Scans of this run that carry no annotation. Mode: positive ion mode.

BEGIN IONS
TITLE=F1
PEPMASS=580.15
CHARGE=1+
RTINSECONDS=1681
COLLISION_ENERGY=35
247.10 154
289.05 144
290.08 160
291.07 225
292.11 240
301.05 195
302.13 196
409.07 390
410.09 999
412.23 170
427.06 312
428.11 756
435.09 140
436.15 354
440.12 133
453.34 150
454.11 463
562.03 530
END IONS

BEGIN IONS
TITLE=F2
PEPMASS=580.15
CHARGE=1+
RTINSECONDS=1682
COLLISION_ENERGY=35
247.11 220
289.11 187
290.11 144
291.09 313
292.11 250
301.13 268
302.14 190
409.06 747
410.09 999
411.17 153
412.23 204
427.01 659
428.03 759
435.13 272
436.14 378
453.07 340
454.13 470
562.08 552
END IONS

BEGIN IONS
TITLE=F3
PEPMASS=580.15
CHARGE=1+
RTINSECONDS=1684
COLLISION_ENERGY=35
247.14 279
289.06 193
291.11 410
292.07 244
301.13 331
302.13 222
409.09 999
410.09 984
411.15 174
412.19 205
427.01 855
428.06 765
435.13 350
436.11 379
453.03 548
454.06 512
561.09 203
562.03 532
END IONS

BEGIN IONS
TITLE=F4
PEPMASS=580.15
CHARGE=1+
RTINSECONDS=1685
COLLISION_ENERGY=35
247.08 249
289.08 192
290.10 124
291.09 360
292.12 253
301.15 264
302.13 197
409.08 698
410.12 999
411.15 158
412.22 194
427.06 664
428.12 746
435.13 235
436.15 402
453.00 327
454.13 492
562.08 480
END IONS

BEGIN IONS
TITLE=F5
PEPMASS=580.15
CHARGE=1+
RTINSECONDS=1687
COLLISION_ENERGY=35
247.09 247
289.09 173
291.09 387
292.07 228
301.08 310
302.09 208
409.09 883
410.11 999
411.16 165
412.14 193
427.00 764
428.09 722
435.15 310
436.16 397
453.07 440
454.05 509
561.20 214
562.20 487
END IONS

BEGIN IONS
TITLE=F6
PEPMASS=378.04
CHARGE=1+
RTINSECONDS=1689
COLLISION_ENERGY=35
309.98 999
END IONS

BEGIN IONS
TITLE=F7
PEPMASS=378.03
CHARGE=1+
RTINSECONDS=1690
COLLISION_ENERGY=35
309.97 999
END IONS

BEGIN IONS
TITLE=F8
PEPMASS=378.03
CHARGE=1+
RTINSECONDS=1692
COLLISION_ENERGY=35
310.01 999
END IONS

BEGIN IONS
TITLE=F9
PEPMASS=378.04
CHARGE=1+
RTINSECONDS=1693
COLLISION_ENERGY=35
309.99 999
END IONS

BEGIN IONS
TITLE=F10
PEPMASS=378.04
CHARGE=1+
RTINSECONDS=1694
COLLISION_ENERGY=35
309.96 999
END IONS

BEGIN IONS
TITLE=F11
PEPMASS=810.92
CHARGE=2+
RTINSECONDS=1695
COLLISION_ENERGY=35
666.06 137
679.86 308
680.49 188
722.43 89
723.09 69
728.06 38
736.66 999
787.87 102
788.57 84
793.24 85
994.44 37
1065.45 67
1066.49 39
1164.55 159
1165.54 85
1221.53 75
1222.55 39
END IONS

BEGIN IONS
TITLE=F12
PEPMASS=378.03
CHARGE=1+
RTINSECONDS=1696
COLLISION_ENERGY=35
309.98 999
END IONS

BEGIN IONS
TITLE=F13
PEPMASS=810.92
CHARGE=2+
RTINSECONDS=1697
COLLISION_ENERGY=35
666.04 145
680.06 542
681.03 42
722.62 144
727.65 37
736.57 999
737.41 90
787.87 117
788.53 87
793.21 72
794.00 39
994.46 36
1065.51 84
1066.52 34
1164.52 191
1165.54 91
1221.57 72
1222.63 51
END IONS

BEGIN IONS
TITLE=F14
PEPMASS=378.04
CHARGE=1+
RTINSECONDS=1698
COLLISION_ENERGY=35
309.96 999
END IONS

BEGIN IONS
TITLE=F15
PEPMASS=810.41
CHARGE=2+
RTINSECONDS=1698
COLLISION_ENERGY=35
665.82 81
666.47 74
679.86 340
680.50 200
722.59 153
727.67 44
736.56 999
737.44 58
788.13 179
793.57 85
801.75 34
994.43 43
1065.50 83
1066.52 43
1164.51 160
1165.56 90
1221.56 78
1222.56 45
END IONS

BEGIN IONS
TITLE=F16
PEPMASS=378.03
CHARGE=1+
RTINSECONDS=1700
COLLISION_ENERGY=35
309.98 999
END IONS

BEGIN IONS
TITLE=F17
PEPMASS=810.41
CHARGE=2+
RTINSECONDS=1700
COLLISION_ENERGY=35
666.14 154
679.81 338
680.43 276
722.64 128
727.79 42
736.57 999
737.45 81
788.15 201
793.21 95
793.96 42
801.68 38
994.55 36
1065.49 82
1164.54 182
1165.54 93
1221.57 68
1222.62 47
END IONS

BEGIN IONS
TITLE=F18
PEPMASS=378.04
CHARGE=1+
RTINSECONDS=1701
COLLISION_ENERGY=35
309.98 999
END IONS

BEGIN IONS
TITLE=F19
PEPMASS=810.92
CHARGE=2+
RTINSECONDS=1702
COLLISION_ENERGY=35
665.81 136
666.49 152
679.78 510
680.45 404
722.37 105
723.12 103
727.68 79
736.37 999
737.02 785
787.90 153
788.51 143
792.98 69
793.68 87
1065.48 121
1164.54 264
1165.56 143
1221.55 115
1222.54 67
END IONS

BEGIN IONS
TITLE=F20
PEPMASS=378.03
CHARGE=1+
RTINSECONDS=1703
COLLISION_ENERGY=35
309.98 999
END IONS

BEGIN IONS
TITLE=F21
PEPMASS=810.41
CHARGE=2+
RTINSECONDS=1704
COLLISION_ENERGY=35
666.09 144
679.83 339
680.45 266
722.63 128
727.67 61
736.58 999
737.45 76
788.08 190
792.85 39
793.62 72
801.64 37
994.42 36
1065.50 67
1066.51 43
1164.57 184
1165.52 102
1221.51 72
1222.54 51
END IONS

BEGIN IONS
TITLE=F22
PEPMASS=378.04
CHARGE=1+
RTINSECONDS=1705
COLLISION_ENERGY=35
309.96 999
END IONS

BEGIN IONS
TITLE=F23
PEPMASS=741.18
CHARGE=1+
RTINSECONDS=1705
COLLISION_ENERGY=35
247.10 35
289.06 112
301.06 58
311.15 34
313.07 192
341.06 342
409.23 107
411.22 46
433.19 211
435.20 43
451.06 999
453.10 43
571.17 241
583.17 43
589.03 350
665.06 34
722.50 51
723.17 160
END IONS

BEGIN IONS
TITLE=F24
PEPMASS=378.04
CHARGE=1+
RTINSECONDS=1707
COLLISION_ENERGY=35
309.96 999
END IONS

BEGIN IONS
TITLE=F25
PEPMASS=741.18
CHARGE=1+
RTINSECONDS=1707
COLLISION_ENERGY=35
289.07 102
301.11 50
311.16 32
313.06 174
341.07 340
409.22 111
411.22 40
433.13 202
451.01 999
453.05 37
571.12 194
583.22 33
589.05 317
722.95 176
END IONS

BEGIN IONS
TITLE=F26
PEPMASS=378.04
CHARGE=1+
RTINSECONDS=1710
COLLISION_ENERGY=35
309.95 999
END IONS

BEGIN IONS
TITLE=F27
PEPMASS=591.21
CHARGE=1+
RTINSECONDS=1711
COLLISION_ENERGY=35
175.10 36
219.16 41
232.19 55
337.15 114
338.11 71
351.10 337
363.11 173
365.16 138
381.13 176
399.19 77
429.18 999
529.20 34
543.19 77
560.11 267
561.21 595
573.21 63
END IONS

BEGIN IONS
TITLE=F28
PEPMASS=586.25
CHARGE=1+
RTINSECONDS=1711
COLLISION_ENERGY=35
260.23 140
278.27 182
363.38 140
365.37 137
381.25 152
424.05 154
470.74 131
474.87 223
488.42 152
505.24 124
507.20 167
510.43 174
515.75 307
526.09 178
534.29 187
542.44 270
568.02 999
575.25 214
END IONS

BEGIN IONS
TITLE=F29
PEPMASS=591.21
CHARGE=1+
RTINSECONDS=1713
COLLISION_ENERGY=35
175.10 36
219.08 35
232.07 54
337.17 84
338.06 70
351.11 300
363.15 181
365.13 132
381.12 138
399.27 55
429.15 999
529.15 35
543.27 66
560.13 184
561.18 478
573.23 53
END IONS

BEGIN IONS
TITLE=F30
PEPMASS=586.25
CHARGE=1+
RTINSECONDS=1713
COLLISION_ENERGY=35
195.50 124
203.18 123
333.95 286
375.07 211
394.19 116
410.86 140
424.27 166
439.45 132
456.14 144
469.54 158
491.00 166
505.30 166
515.65 327
526.37 415
540.22 372
550.51 177
558.65 175
568.28 999
END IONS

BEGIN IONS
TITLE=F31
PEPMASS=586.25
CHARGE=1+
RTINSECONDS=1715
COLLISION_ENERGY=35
301.75 272
405.14 373
424.29 716
432.90 466
445.68 282
454.40 779
481.43 321
507.05 254
516.23 511
526.41 404
530.33 310
536.07 272
542.36 405
558.14 548
567.71 999
568.34 998
569.48 255
571.69 505
END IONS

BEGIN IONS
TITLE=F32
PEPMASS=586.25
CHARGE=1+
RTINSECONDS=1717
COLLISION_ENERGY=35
236.32 219
260.22 476
405.45 203
418.22 293
424.28 214
438.47 269
442.29 233
457.25 227
468.43 223
471.24 270
517.27 425
536.86 288
540.20 256
542.02 332
542.87 212
554.92 425
558.28 327
568.26 999
END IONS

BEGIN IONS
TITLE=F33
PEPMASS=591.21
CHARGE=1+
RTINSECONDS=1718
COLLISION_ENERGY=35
175.14 41
232.11 50
337.11 97
338.11 75
351.11 327
363.09 193
365.26 128
381.20 166
399.24 64
429.16 999
543.22 74
559.51 44
560.18 169
561.23 576
573.22 56
END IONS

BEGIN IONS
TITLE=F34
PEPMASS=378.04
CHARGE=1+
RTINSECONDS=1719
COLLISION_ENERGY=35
309.98 999
END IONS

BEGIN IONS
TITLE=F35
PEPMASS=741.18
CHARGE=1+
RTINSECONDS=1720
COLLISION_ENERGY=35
289.16 108
301.09 57
313.18 170
341.14 348
409.12 108
411.13 35
433.18 205
450.99 999
453.03 40
571.15 191
583.11 38
589.03 324
601.20 37
723.08 145
END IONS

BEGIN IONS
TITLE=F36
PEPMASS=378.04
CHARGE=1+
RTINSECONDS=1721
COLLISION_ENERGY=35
309.95 999
END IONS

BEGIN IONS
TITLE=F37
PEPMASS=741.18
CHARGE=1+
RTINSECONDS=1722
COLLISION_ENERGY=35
289.16 113
301.16 61
311.12 34
313.09 174
341.12 327
409.20 121
411.18 43
433.09 207
435.10 30
450.99 999
453.10 45
571.11 222
583.07 39
589.03 299
601.24 34
723.00 176
END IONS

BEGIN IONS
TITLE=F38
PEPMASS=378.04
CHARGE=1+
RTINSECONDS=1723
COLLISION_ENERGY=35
309.95 999
END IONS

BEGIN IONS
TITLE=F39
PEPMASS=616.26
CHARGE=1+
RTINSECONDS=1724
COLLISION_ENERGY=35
247.21 199
304.26 214
366.23 297
393.04 199
454.15 999
460.07 230
461.67 212
508.74 217
512.04 202
526.03 306
534.27 212
539.82 381
556.34 772
566.78 228
570.28 350
572.19 341
588.29 847
598.25 739
END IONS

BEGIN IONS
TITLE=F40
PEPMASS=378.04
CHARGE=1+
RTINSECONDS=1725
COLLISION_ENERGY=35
310.00 999
END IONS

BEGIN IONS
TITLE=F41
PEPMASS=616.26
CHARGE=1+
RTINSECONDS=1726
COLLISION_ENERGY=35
247.14 517
365.34 305
418.21 300
453.42 504
454.22 999
525.79 765
534.59 535
535.36 612
536.78 394
554.31 369
556.25 559
565.60 320
570.47 353
572.35 734
574.68 300
588.46 534
598.09 542
601.95 437
END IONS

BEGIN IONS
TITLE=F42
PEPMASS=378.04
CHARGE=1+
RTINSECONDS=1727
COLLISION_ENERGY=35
309.97 999
END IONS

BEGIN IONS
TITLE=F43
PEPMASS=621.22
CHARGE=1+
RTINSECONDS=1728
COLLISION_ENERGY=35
205.03 45
232.09 33
367.12 55
381.20 258
393.23 102
395.11 134
411.15 102
429.18 52
459.12 999
590.13 65
591.21 305
END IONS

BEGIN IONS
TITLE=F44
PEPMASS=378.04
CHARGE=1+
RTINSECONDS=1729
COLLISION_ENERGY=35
309.96 999
END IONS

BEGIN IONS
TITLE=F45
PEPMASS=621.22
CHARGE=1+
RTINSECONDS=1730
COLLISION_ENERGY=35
205.11 45
367.15 56
368.17 33
381.16 269
393.15 114
395.18 136
411.14 113
429.18 54
459.18 999
589.49 31
590.15 71
591.21 304
603.22 36
END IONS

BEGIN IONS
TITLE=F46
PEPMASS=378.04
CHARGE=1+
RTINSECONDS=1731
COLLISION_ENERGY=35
309.97 999
END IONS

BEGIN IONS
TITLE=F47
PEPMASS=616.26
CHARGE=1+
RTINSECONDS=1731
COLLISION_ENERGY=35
417.67 362
447.31 384
453.40 457
454.33 999
455.26 426
464.99 276
516.87 297
525.95 536
545.58 275
554.25 229
556.05 535
557.38 230
567.56 653
571.92 636
580.27 257
588.45 465
598.28 713
606.82 298
END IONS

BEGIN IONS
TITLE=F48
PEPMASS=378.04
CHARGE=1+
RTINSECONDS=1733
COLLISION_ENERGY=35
309.99 999
END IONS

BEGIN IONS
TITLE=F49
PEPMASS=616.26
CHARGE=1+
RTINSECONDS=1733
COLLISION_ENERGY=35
446.72 242
453.13 241
454.38 999
525.80 394
527.12 320
531.27 343
533.94 241
537.07 507
554.19 235
556.28 396
570.16 281
572.29 383
574.87 362
579.73 396
585.25 250
593.68 238
595.63 304
598.32 866
END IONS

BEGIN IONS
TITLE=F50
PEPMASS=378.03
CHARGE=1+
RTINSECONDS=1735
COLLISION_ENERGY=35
309.96 999
END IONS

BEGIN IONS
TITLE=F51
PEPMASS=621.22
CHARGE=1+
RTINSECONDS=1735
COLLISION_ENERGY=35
205.07 43
367.17 51
381.13 243
393.14 104
395.09 122
411.14 101
429.26 63
459.15 999
590.12 85
591.20 270
603.19 44
END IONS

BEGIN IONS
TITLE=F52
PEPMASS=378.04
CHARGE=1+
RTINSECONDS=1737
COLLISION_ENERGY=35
309.99 999
END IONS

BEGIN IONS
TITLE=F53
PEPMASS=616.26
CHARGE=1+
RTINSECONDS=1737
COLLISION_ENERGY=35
275.18 396
436.27 552
446.69 940
454.25 581
455.23 568
464.35 347
504.54 392
547.01 391
548.21 658
556.49 724
557.60 534
558.45 542
572.34 967
580.16 408
593.88 346
598.06 999
599.11 865
601.81 523
END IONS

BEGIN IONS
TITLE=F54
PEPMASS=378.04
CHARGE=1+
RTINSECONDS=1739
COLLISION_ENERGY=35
309.96 999
END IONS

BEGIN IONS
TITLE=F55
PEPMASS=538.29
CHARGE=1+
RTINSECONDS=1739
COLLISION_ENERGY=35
209.20 718
368.90 287
391.31 225
393.72 347
407.06 321
421.40 336
456.71 375
462.26 278
489.50 280
491.34 710
493.72 418
494.53 307
505.25 266
510.33 289
520.34 736
521.23 314
529.40 999
532.08 367
END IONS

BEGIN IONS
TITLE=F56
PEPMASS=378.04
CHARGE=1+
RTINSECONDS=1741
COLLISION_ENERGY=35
309.97 999
END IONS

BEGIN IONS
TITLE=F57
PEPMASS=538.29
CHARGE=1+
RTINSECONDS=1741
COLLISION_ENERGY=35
163.01 261
209.19 797
362.39 272
375.47 286
406.25 264
415.39 291
426.07 341
448.18 284
457.20 482
478.29 424
481.26 924
489.38 448
494.21 679
505.05 293
506.57 335
510.33 999
520.14 385
521.06 717
END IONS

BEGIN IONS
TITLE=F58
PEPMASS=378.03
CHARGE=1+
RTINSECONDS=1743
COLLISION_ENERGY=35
309.98 999
END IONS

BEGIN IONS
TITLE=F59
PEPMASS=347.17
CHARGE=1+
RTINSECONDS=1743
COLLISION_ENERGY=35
185.08 999
END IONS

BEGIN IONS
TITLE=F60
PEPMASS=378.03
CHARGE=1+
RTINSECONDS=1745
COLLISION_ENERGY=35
309.98 999
END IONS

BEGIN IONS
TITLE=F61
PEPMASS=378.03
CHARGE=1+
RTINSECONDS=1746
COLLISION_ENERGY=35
309.95 999
END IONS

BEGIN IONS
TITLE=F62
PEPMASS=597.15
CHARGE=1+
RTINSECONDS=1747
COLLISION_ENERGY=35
303.17 837
345.03 276
435.36 473
445.01 482
447.10 165
458.29 159
461.39 164
464.96 464
512.25 196
521.01 733
521.70 999
525.39 277
552.27 153
553.30 368
561.27 148
572.37 173
579.09 722
588.25 227
END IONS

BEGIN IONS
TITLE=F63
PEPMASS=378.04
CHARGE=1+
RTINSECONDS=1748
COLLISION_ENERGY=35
309.99 999
END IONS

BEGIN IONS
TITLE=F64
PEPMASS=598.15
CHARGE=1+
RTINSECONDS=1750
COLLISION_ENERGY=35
303.07 741
304.19 782
345.06 147
346.20 149
370.16 124
436.20 122
446.99 151
448.21 114
465.19 151
466.13 999
521.52 721
522.31 131
528.03 164
534.76 147
554.18 190
579.21 146
580.25 169
589.35 126
END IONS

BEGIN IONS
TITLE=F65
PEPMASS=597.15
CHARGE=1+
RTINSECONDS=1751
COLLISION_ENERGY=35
303.09 999
447.28 32
465.02 307
END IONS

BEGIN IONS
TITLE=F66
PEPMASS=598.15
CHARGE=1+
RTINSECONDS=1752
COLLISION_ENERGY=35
303.18 980
304.04 826
345.95 90
351.11 305
435.13 182
436.34 138
445.66 255
447.34 97
448.25 139
453.81 78
458.54 122
465.05 288
466.18 999
521.70 430
522.74 91
534.96 182
579.39 250
580.25 249
END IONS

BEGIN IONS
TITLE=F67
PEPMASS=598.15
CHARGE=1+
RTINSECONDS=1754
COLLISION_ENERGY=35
303.19 779
304.17 999
346.20 274
351.11 282
434.21 177
435.30 349
436.22 317
447.03 141
448.21 148
465.24 167
466.22 879
512.61 246
521.48 978
522.29 317
535.45 149
579.41 319
580.20 463
589.52 150
END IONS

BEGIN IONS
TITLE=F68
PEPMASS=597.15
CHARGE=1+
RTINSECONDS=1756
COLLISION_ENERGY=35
303.11 999
345.27 66
435.16 36
447.09 65
465.03 400
521.20 109
569.35 30
579.23 94
END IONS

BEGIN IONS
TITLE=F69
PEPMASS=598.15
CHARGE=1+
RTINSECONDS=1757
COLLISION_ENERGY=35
304.24 364
351.23 159
435.36 395
436.30 199
445.55 128
447.27 228
466.12 296
512.60 130
521.46 999
522.32 253
534.80 270
536.51 179
538.33 200
553.18 204
566.23 151
579.37 324
580.29 328
588.81 135
END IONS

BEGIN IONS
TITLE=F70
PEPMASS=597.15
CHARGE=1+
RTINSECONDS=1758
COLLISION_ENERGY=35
303.22 591
398.10 116
399.24 119
434.36 472
435.38 259
436.46 150
445.28 500
453.00 186
465.17 264
466.12 115
511.91 184
512.63 370
521.11 999
521.73 664
535.10 254
552.15 204
553.41 260
579.25 621
END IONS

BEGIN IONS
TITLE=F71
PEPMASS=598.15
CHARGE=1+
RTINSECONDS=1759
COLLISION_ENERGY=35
304.18 162
351.21 148
427.56 101
435.39 163
436.36 156
445.58 101
453.31 189
459.04 158
466.17 183
479.63 108
513.10 177
521.75 999
534.32 167
538.33 173
554.02 120
579.37 125
580.18 340
582.43 111
END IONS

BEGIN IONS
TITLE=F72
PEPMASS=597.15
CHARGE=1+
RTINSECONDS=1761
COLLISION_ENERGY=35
303.07 147
434.26 358
435.30 436
436.11 179
445.15 523
452.07 246
464.89 212
512.11 158
513.20 100
521.05 999
521.70 542
533.97 135
534.90 271
551.11 100
552.56 125
553.35 220
578.21 116
579.25 435
END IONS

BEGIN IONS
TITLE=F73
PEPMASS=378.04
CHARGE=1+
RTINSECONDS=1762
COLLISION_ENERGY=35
309.98 999
END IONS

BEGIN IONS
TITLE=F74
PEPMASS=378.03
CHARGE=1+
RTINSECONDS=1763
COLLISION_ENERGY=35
309.96 999
END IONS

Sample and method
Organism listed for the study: Eucommia ulmoides
Acquired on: LTQ-FT (Thermo Fisher Scientific)
This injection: isolate: KDRI2022_SE33_EU0001; tissue: leaf; organism: Eucommia ulmoides
Dataset: Eucommia ulmoides leaf metabolite analysis
